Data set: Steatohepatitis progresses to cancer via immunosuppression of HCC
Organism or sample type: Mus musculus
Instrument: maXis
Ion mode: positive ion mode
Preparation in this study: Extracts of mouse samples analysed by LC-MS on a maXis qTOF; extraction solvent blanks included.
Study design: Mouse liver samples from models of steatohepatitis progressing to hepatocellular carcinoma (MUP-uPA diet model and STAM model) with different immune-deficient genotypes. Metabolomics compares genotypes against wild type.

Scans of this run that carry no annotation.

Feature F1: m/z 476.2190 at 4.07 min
mz,intensity
213.1237,100
267.1745,17
249.1638,14
164.0395,13
214.1239,12
117.0379,11
86.0962,9
126.0227,7
313.1833,5
474.3444,5
474.2527,5
193.0982,5
122.0284,4
195.1160,4
160.0399,4
462.2679,4
120.0852,4
172.1166,4

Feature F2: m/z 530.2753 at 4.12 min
mz,intensity
512.2687,100
387.2516,73
388.2578,23
513.2729,21
514.2802,20
126.0226,20
257.1877,19
478.2620,17
130.0640,15
460.2508,14
229.1573,14
129.1021,13
480.2730,13
528.2791,13
120.0823,12
366.1818,10
479.2723,9
335.2358,9

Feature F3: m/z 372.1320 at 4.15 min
mz,intensity
160.0441,100
130.0512,60
106.0639,51
354.1736,40
189.1045,38
160.1307,36
86.0958,35
161.0457,35
353.2434,35
370.2542,31
218.0992,31
335.1922,29
95.0835,26
110.0692,25
353.1906,24
174.0592,24
370.2048,24
146.1175,23

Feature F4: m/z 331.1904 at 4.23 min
mz,intensity
331.1893,100
267.1783,97
211.1085,55
268.1781,45
173.0999,39
285.1854,39
297.1939,33
121.1049,29
117.0688,28
257.1816,23
313.1727,23
195.1117,22
254.1671,20
311.2104,20
286.1931,20
157.0963,20
161.1031,19
164.0411,19

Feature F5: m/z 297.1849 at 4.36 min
mz,intensity
297.1863,100
181.1030,16
236.1513,15
282.1630,13
167.0822,11
189.1086,10
145.1022,9
278.1046,9
251.1744,8
277.2181,8
161.1297,8
165.0199,7
252.1792,7
86.0950,7
197.1331,7
233.1515,7
184.0948,7
171.0785,6

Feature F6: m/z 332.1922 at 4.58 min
mz,intensity
332.1904,100
285.1817,56
315.1904,48
313.1810,42
164.0356,38
121.1006,36
330.1841,36
145.1027,33
269.1886,33
209.1335,30
113.1027,28
125.0925,28
211.1086,28
314.1768,27
167.1075,26
225.1386,26
163.0734,25
176.0457,25

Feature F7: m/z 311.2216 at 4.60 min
mz,intensity
144.1007,100
293.2077,100
85.0290,99
111.0754,97
139.1194,86
311.2172,79
269.1403,77
274.0928,70
153.1386,69
275.0973,68
151.1104,66
177.1281,66
249.1961,62
253.1433,61
120.0817,59
309.2095,59
79.0521,56
116.0671,56

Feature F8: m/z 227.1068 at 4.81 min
mz,intensity
227.1099,100
149.0651,19
203.1096,16
178.0806,13
199.0895,12
212.0885,12
152.9777,11
204.0933,11
121.0646,10
193.1565,9
116.0702,9
217.0772,9
129.0713,9
203.0770,9
117.9848,8
81.0685,8
115.9983,8
110.0700,7

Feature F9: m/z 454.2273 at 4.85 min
mz,intensity
454.2266,100
390.2253,40
372.2116,15
344.2247,13
305.1975,10
316.2207,10
385.2009,10
159.1167,9
149.0304,9
197.1364,9
391.2333,9
173.1305,9
415.3026,9
452.2746,8
275.2018,8
291.1893,8
369.1922,8
249.1394,8

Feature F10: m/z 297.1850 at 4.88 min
mz,intensity
297.1841,100
251.1830,42
195.1155,32
295.2219,25
282.1608,16
181.0943,15
293.1402,15
253.1904,14
236.1599,13
179.1438,13
208.1192,12
151.1139,12
196.1217,12
165.1238,11
157.1061,11
93.0702,10
278.2150,10
261.1570,10

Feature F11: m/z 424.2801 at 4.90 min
mz,intensity
309.2176,100
196.1340,98
168.1382,55
164.0366,31
160.0451,26
197.1387,25
424.2802,24
116.0721,22
159.1189,22
245.1556,21
405.2242,19
131.0841,18
145.0982,17
264.1893,17
122.0284,16
407.2270,16
422.2766,16
378.2222,15

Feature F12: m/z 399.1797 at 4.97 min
mz,intensity
399.1853,100
319.2244,96
301.2136,77
239.1644,63
227.1070,42
164.0402,36
381.3176,34
320.2287,29
379.2444,27
195.1001,26
221.1553,25
159.1152,23
235.1269,22
397.2141,22
189.0683,22
397.1776,20
335.2205,20
382.2269,20

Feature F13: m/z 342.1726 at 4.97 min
mz,intensity
342.1752,100
300.1950,37
253.1245,31
139.0228,28
305.1761,28
230.1250,26
325.2111,24
157.1017,23
137.0098,23
279.1987,23
282.1572,23
278.1657,22
323.1881,22
235.1142,21
123.0470,19
259.1679,19
340.2183,19
86.0943,18

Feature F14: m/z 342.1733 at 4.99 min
mz,intensity
342.1723,100
325.2036,23
237.1268,20
307.1845,20
253.1271,17
324.1652,16
119.0864,13
221.1527,13
325.1601,12
155.0197,12
235.1113,12
220.1743,10
259.1678,10
161.1317,10
323.2153,10
238.1832,10
277.1763,10
297.1873,9

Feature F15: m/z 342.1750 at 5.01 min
mz,intensity
342.1732,100
220.1647,33
237.1287,33
305.1768,27
300.1899,26
323.1937,25
95.0858,24
307.1905,24
221.1540,22
261.1825,21
83.0831,19
169.0327,19
239.1380,18
135.1205,18
340.2437,18
110.0613,16
230.1267,15
253.1238,15

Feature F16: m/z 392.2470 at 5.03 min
mz,intensity
392.2472,100
390.1944,21
374.1904,21
247.1763,19
302.1722,19
375.2110,19
374.2413,17
390.2439,17
235.2105,17
160.0419,15
279.2331,14
356.1918,14
95.0841,14
297.1520,14
213.1617,13
217.1955,13
373.2490,13
209.1507,12

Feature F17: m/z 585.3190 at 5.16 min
mz,intensity
585.3179,100
148.0044,23
401.2267,12
526.2501,10
456.2384,10
424.2118,8
316.2255,8
160.0444,7
527.2504,6
582.3236,6
136.0819,5
576.2451,5
187.0694,5
564.2833,4
247.1669,4
474.2726,4
168.0897,4
561.3301,4

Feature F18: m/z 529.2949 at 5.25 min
mz,intensity
529.2948,100
85.0279,11
307.1946,11
429.2990,8
160.0402,7
411.2858,6
163.1494,6
526.3594,5
86.0945,5
430.3002,5
93.0692,5
119.0845,5
393.2783,5
137.0603,4
527.3703,4
165.0867,4
283.1669,4
145.1044,4

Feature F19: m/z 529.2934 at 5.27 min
mz,intensity
529.2950,100
429.3004,13
527.2878,10
85.0287,9
526.3494,9
122.0259,8
215.1441,7
210.1381,7
412.2965,6
86.0959,6
160.0439,6
311.2284,6
394.2765,6
145.1036,6
171.1140,6
179.1090,5
353.2455,5
296.1873,5

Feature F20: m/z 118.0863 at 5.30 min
mz,intensity
118.0873,100
112.9576,5

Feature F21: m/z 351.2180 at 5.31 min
mz,intensity
351.2139,100
333.2095,42
159.1189,37
305.2155,36
315.1978,27
332.1906,26
263.1687,26
169.0835,26
331.1837,25
111.1164,24
310.1296,23
121.0998,21
189.0903,20
161.0938,19
349.1975,19
288.2020,19
331.2369,18
299.2101,18

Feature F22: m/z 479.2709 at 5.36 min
mz,intensity
479.2743,100
123.0558,48
126.0214,45
121.1004,41
347.2279,40
418.2610,37
477.2104,35
462.2494,35
173.1315,33
330.2112,31
464.2745,31
477.2458,28
476.2308,25
161.0953,24
461.2621,24
243.1430,24
357.1653,22
328.1797,22

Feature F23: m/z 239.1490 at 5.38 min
mz,intensity
239.1478,100
139.1041,15
216.1010,13
182.0828,13
204.1424,12
224.1441,12
167.0130,12
220.1881,12
187.1185,12
135.0433,11
196.9857,11
200.0272,10
126.0113,10
235.1373,9
203.0455,8
197.1000,8
221.1617,8
102.9513,7

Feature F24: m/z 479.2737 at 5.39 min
mz,intensity
479.2670,100
123.0562,41
347.2318,39
477.2769,36
330.2071,32
477.2251,32
463.2614,29
183.1178,28
286.2167,27
295.2299,23
460.2479,23
464.2962,23
464.2488,23
229.1655,22
462.2561,22
461.2536,22
422.1320,21
160.0415,21

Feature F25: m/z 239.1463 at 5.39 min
mz,intensity
239.1462,100
147.1294,12
182.0884,10
206.1156,10
228.1048,10
113.0939,10
126.0228,9
203.1690,9
81.0694,9
183.0372,9
195.1385,9
173.0965,8
228.0783,8
137.1331,7
155.9768,7
177.1165,7
192.8484,7
216.0200,7

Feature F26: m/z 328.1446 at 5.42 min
mz,intensity
328.1442,100
298.1321,62
268.1216,28
208.1026,18
299.1384,16
326.1814,13
222.1805,12
238.1111,10
201.0905,9
232.1130,8
275.1261,8
245.1169,7
162.0390,7
269.1228,7
159.1192,7
85.0273,7
305.1260,7
160.0417,6

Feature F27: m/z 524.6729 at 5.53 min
mz,intensity
160.0429,100
524.6758,39
333.0907,32
114.0373,12
106.0639,11
201.0670,9
259.0717,8
522.3165,6
506.3260,5
161.0434,5
163.0898,5
173.0718,5
521.2705,5
213.0678,4
217.0631,4
334.0983,4
162.0433,4
287.0876,3

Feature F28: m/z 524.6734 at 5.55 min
mz,intensity
160.0433,100
524.6749,46
333.0909,26
201.0680,16
106.0658,15
259.0695,15
114.0373,13
413.3008,12
411.2884,9
161.0478,6
208.1113,6
217.0612,5
248.1050,5
506.3308,5
191.0826,5
203.0812,5
173.1296,5
522.2302,4

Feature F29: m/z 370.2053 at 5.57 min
mz,intensity
370.2042,100
189.1642,26
151.0788,19
165.0936,16
249.1891,16
250.1865,15
91.0540,15
122.0258,15
368.1974,15
121.0746,14
251.1615,14
350.2078,13
351.2102,12
125.0579,12
189.0946,12
121.1037,11
254.1459,11
324.1587,11

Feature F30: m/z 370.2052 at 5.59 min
mz,intensity
370.2013,100
189.1661,51
355.2563,31
146.0606,28
333.2056,27
203.1864,26
133.1028,26
122.0287,26
141.0730,25
317.2186,25
147.0822,24
368.2837,23
201.1244,23
291.0768,22
294.1312,20
193.0621,19
249.1839,18
178.1597,17

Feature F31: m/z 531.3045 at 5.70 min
mz,intensity
413.3038,100
531.3109,81
415.3193,55
397.3132,53
197.0812,47
398.3128,42
529.2783,26
529.3701,24
395.2925,20
86.0985,15
414.3039,15
159.1160,14
168.0572,14
169.0876,14
309.2038,13
416.3164,13
213.1635,13
119.0876,12

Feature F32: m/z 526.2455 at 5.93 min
mz,intensity
197.0800,100
526.2460,33
237.1103,16
198.0841,12
508.2379,11
506.3199,8
263.1284,8
169.0858,6
401.2313,6
126.0219,5
413.3085,5
523.2189,5
330.1692,5
316.1554,5
402.2358,5
209.0759,5
231.1026,4
251.1363,4

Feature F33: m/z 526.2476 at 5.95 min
mz,intensity
197.0817,100
526.2457,26
237.1137,12
198.0830,10
126.0232,7
123.1162,7
231.1028,7
263.1263,6
401.2229,6
181.0823,6
276.1273,5
330.1706,5
355.2303,4
250.1009,4
182.0555,4
201.0955,4
149.0940,4
303.1610,4

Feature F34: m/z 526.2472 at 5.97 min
mz,intensity
197.0820,100
526.2475,40
330.1733,12
126.0247,11
263.1278,11
276.1254,10
237.1119,8
198.0838,8
208.0618,6
123.1162,6
288.1305,5
401.2329,5
154.0645,5
199.0827,5
342.1718,5
333.0923,4
523.2870,4
344.2038,4

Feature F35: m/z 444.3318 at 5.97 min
mz,intensity
444.3325,100
301.2359,10
237.2244,8
165.0930,8
442.2262,7
135.1212,7
442.3132,7
182.1054,6
335.2099,5
407.2825,5
85.0692,4
165.1614,4
442.2621,4
191.1019,4
205.0494,4
389.2836,4
122.0190,4
85.0280,4

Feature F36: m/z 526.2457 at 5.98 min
mz,intensity
197.0816,100
526.2461,49
237.1149,12
523.2930,9
126.0222,9
198.0869,9
276.1259,9
506.3229,8
163.1131,7
401.2290,7
231.0975,6
263.1286,6
169.0828,5
183.0657,5
304.1604,5
203.1218,5
251.1336,5
494.2169,5

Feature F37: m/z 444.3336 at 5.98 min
mz,intensity
444.3332,100
442.2666,10
442.3453,10
85.0274,7
353.2407,6
162.0201,5
182.0643,5
429.3123,5
271.2052,5
340.2668,5
126.0181,5
163.0769,5
400.0983,5
252.1726,5
301.2341,4
217.1241,4
173.1285,4
187.1510,4

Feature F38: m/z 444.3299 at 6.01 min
mz,intensity
444.3336,100
442.3486,17
412.2951,11
353.2311,11
86.0306,10
292.2800,10
249.1523,10
283.1520,10
301.2387,9
85.0272,9
167.1470,9
135.1143,8
442.2772,8
137.1321,8
339.2552,8
165.0882,8
97.1067,8
278.1415,8

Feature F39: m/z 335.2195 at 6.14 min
mz,intensity
335.2186,100
327.1367,15
122.0233,14
319.2083,13
333.2197,13
157.0061,12
251.1580,12
267.1799,12
120.0958,12
159.0238,12
105.0633,11
203.0297,11
215.1048,11
225.0829,11
115.9575,11
293.1364,11
93.0665,10
317.2174,10

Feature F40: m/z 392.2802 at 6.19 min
mz,intensity
392.2761,100
390.2563,24
149.0246,17
362.1820,14
375.2173,13
135.1176,13
104.1084,12
297.1847,12
329.1999,12
293.2085,12
346.1720,12
339.6614,11
121.0350,11
111.0430,10
116.0640,10
91.0582,10
175.1264,10
373.1584,10

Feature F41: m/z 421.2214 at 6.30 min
mz,intensity
421.2214,100
217.0314,31
419.2470,25
257.1916,25
289.1788,21
409.1395,19
343.0992,18
81.0732,17
299.1414,17
263.2325,16
359.1612,15
419.2174,15
241.1353,14
245.1669,14
168.8271,14
253.1137,14
207.0929,13
233.1466,13

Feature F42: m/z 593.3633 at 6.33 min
mz,intensity
417.3362,100
462.2653,71
593.3637,43
399.3203,42
126.0232,31
133.1003,31
480.2740,25
418.3273,25
337.2521,24
591.3345,23
498.2892,22
400.3300,20
575.3730,20
381.3136,19
590.3540,18
481.2834,17
462.2256,17
509.8685,16

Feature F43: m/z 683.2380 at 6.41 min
mz,intensity
299.1393,100
585.2678,24
300.1442,21
397.1049,17
683.2408,7
398.1078,7
186.0939,6
586.2710,4
271.1400,4
681.3599,4
681.4500,4
211.1218,3
379.0968,3
680.3708,3
257.1357,3
227.0786,3
317.1326,3
283.1053,3

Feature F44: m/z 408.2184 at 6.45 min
mz,intensity
135.1194,100
408.2172,99
122.0254,83
361.1993,83
191.1776,82
121.0976,68
149.1307,57
131.0816,56
123.0431,53
197.0336,52
145.1025,51
390.1626,51
383.6971,49
322.1871,46
166.8969,44
269.1905,44
174.1333,42
171.1201,41

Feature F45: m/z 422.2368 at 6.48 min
mz,intensity
422.2373,100
173.1296,13
148.0066,12
109.1001,11
301.2154,10
405.2248,10
169.0337,10
107.0861,10
336.2004,9
420.2880,9
165.0006,8
137.1310,8
157.1004,8
390.2122,8
79.0525,8
122.0284,8
406.2836,8
123.1155,7

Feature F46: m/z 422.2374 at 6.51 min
mz,intensity
422.2359,100
420.3354,21
159.1175,19
336.1927,18
405.2698,17
105.0715,17
91.0532,15
189.1609,15
346.7408,14
119.0860,14
169.0310,14
360.2600,14
255.1549,13
285.2419,13
300.2269,13
317.1883,13
93.0686,13
123.1217,13

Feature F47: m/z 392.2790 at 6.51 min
mz,intensity
392.2813,100
85.0294,30
137.0594,9
131.0847,8
183.0696,8
86.0316,7
209.1142,6
79.0518,6
375.2297,6
333.1448,6
319.1164,6
174.0712,5
247.1375,5
357.2796,5
271.0636,5
119.0880,5
225.1705,5
106.0667,5

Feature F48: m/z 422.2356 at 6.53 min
mz,intensity
422.2348,100
285.2409,26
420.2697,26
131.0860,22
130.0584,20
404.0611,18
155.1081,17
135.0818,16
109.0999,16
301.2164,15
402.2697,14
93.0719,13
225.1285,13
352.2433,13
121.0994,12
123.0240,12
186.0734,11
81.0692,11

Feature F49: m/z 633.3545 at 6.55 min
mz,intensity
633.3546,100
330.1759,26
631.3501,21
537.2356,11
181.1003,11
259.0861,11
630.0796,10
271.1042,10
631.4340,10
233.1633,10
355.2528,10
181.0679,9
199.1481,9
538.2503,9
630.3732,9
450.1965,9
159.0902,8
217.1036,8

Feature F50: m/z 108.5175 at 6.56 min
mz,intensity
96.0087,100
98.0150,80
88.0042,46
101.0115,38
105.0136,31
78.9983,25
106.9599,23

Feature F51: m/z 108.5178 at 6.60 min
mz,intensity
98.5124,100
87.0020,28
87.2304,14
105.0153,14
87.3866,13
74.9355,12
108.5150,6

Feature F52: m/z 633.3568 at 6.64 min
mz,intensity
633.3563,100
318.3034,7
330.1739,6
130.0889,5
135.1189,4
411.2533,4
165.0909,3
630.4141,3
267.1749,3
119.0865,3
126.0228,3
347.2749,3
631.3300,3
131.0879,3
336.1128,3
630.3629,3
85.0295,3
393.1956,3

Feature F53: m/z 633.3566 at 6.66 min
mz,intensity
633.3585,100
631.3681,6
130.0893,5
536.2286,4
133.1022,4
630.3730,4
173.1320,4
144.1000,3
131.0840,3
129.0717,3
318.2990,3
631.3082,3
145.0981,3
588.1803,3
164.0402,3
120.0790,3
377.2317,3
194.0481,3

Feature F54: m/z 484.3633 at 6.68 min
mz,intensity
484.3614,100
482.2554,80
464.2829,18
279.2294,17
481.2625,12
421.3176,10
147.1188,9
423.3055,9
85.0249,8
469.2922,8
379.2132,8
319.2122,8
207.1735,7
211.1588,7
213.1181,7
281.2339,7
186.0213,6
336.2079,6

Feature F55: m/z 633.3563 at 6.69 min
mz,intensity
633.3572,100
631.3643,9
85.0270,6
131.0846,5
126.0219,4
318.2969,4
130.0827,3
187.1503,3
157.1001,3
164.0364,3
630.3414,3
330.1794,2
159.0830,2
315.1893,2
617.3622,2
143.0854,2
319.3004,2
631.3009,2

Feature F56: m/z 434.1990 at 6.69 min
mz,intensity
434.1971,100
133.1011,14
417.2237,13
135.0809,11
431.3189,11
137.0963,10
179.0904,10
255.0997,10
415.3294,10
201.1046,9
119.0830,9
161.1295,9
313.2181,9
413.3059,9
109.1007,9
144.1051,9
230.0967,9
381.1994,8

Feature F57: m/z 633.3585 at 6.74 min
mz,intensity
633.3557,100
536.2541,14
318.2996,9
631.3591,7
120.0885,7
205.1574,7
133.1007,7
631.4161,7
453.1979,7
287.1737,6
302.1500,6
107.0866,6
207.1178,6
274.1125,5
305.1836,5
616.3788,5
304.1637,5
355.2610,5

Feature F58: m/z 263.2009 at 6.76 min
mz,intensity
263.2014,100
149.1344,20
245.1894,19
193.1221,18
161.0943,17
147.1187,16
179.1068,14
121.0989,13
133.1055,13
255.1364,12
201.0930,10
79.0563,9
239.0809,9
261.2297,8
119.0827,8
161.1226,8
163.9619,8
246.1930,8

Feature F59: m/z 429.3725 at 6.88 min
mz,intensity
165.0906,100
166.0965,15
86.0979,11
429.3711,7
205.1243,4
119.0845,4
97.0978,3
199.1822,3
214.9135,3
264.1383,3
259.2582,3
381.1573,3
427.2648,3
413.3051,3
215.1436,3
395.1831,3
348.1562,3
193.0757,3

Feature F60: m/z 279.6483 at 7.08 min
mz,intensity
240.0990,100
184.0705,82
264.2717,58
95.0831,25
227.0631,25
149.0238,23
185.0771,23
251.0067,22
112.9954,22
149.1264,22
214.9448,22
152.0655,21
202.0465,20
182.0303,19
211.2030,19
216.9777,19
262.2230,19
185.9510,19

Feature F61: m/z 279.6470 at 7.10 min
mz,intensity
240.0993,100
271.1460,78
124.9972,61
95.0869,58
246.7208,57
117.0675,53
198.9698,50
167.0445,45
172.9570,42
186.0153,41
228.9795,41
105.0686,38
193.9134,37
184.0699,36
98.1020,34
140.9209,33
185.0555,33
258.9963,33

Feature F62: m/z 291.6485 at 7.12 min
mz,intensity
240.1002,100
184.0779,81
283.1381,29
237.0401,26
113.0205,26
217.0710,26
273.2166,26
272.0522,25
277.1417,25
248.1666,23
162.9488,22
228.9874,22
95.0491,21
282.6954,21
284.1079,21
157.9930,20
178.9700,20
270.3356,20

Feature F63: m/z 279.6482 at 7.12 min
mz,intensity
95.0858,100
277.8282,59
244.0261,57
252.2720,57
116.9834,56
149.0213,51
176.0844,51
209.1528,51
264.2410,51
170.1933,49
270.1540,49
163.0141,48
188.1216,48
196.1464,44
271.1473,44
219.1745,43
230.0396,43
185.0818,41

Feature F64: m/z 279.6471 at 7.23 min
mz,intensity
184.0760,100
240.0963,79
154.9411,57
104.1086,50
216.9818,43
254.9928,37
112.9896,35
271.9825,34
228.9787,30
167.0502,26
136.9260,25
169.9995,25
249.0875,23
128.0602,19
278.1109,19
83.0859,19
131.0032,19
252.2655,19

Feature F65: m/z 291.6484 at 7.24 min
mz,intensity
184.0757,100
104.1102,41
136.9292,41
255.1314,41
240.1076,39
158.0451,38
167.0419,36
228.9807,36
190.9636,34
131.0832,31
262.0754,31
86.0946,30
279.1544,29
244.9477,28
125.0052,27
154.9285,27
159.9842,26
210.9748,26

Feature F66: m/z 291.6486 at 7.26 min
mz,intensity
240.1031,100
118.9212,80
228.9795,76
191.1102,60
104.1112,59
167.0467,54
184.0827,50
154.9425,46
241.0444,46
79.0564,45
248.9715,43
81.0715,41
86.0950,41
93.0417,41
185.9245,41
168.0306,40
270.1488,40
189.1314,38

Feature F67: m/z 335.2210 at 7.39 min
mz,intensity
335.2194,100
139.1096,25
333.2306,20
333.1694,16
279.2261,15
283.1499,15
118.0725,14
262.1117,14
177.1288,13
301.0925,13
317.6674,13
144.0132,13
193.0151,11
133.0623,11
315.1526,11
316.2089,11
126.0198,10
186.1264,10

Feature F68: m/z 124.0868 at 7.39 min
mz,intensity
100.0245,100
113.9609,100

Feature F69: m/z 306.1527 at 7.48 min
mz,intensity
304.3023,100
277.1599,46
228.9816,40
276.1365,39
104.1047,38
297.1734,38
154.9433,35
184.0748,34
257.1137,33
233.0614,30
240.1172,29
212.2422,26
259.0154,26
183.0350,26
236.0492,26
275.1284,26
276.8354,26
280.8342,24

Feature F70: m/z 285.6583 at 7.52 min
mz,intensity
184.0741,100
277.1520,63
210.9709,39
190.9622,29
258.0407,29
129.1062,26
180.9519,26
236.9801,26
235.9006,24
139.0274,22
162.9583,21
217.9818,21
240.1300,21
282.7221,21
85.0989,21
105.1157,20
236.8759,19
239.2367,19

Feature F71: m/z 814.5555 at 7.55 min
mz,intensity
518.3212,100
459.2480,36
519.3270,25
460.2510,9
104.1070,9
520.3267,4
313.2724,4
496.3343,3
146.9827,2

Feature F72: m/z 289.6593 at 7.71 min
mz,intensity
240.1013,100
241.1027,44
214.9386,39
184.0700,37
226.9435,36
125.0027,35
135.1176,34
93.0710,27
181.0502,23
188.9255,23
237.9939,23
240.9543,21
258.0019,21
271.9870,20
268.1532,18
270.9856,18
227.0125,17
162.9436,17

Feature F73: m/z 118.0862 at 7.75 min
mz,intensity
118.0878,100
76.9341,5

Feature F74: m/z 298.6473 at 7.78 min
mz,intensity
282.2797,100
109.1011,33
252.2674,32
282.2530,29
290.1660,22
125.1336,20
199.9303,19
246.2317,17
97.0993,17
121.1030,17
297.1174,17
263.2418,16
228.9812,15
257.2523,15
258.1096,15
130.9985,15
135.1152,15
143.1090,14
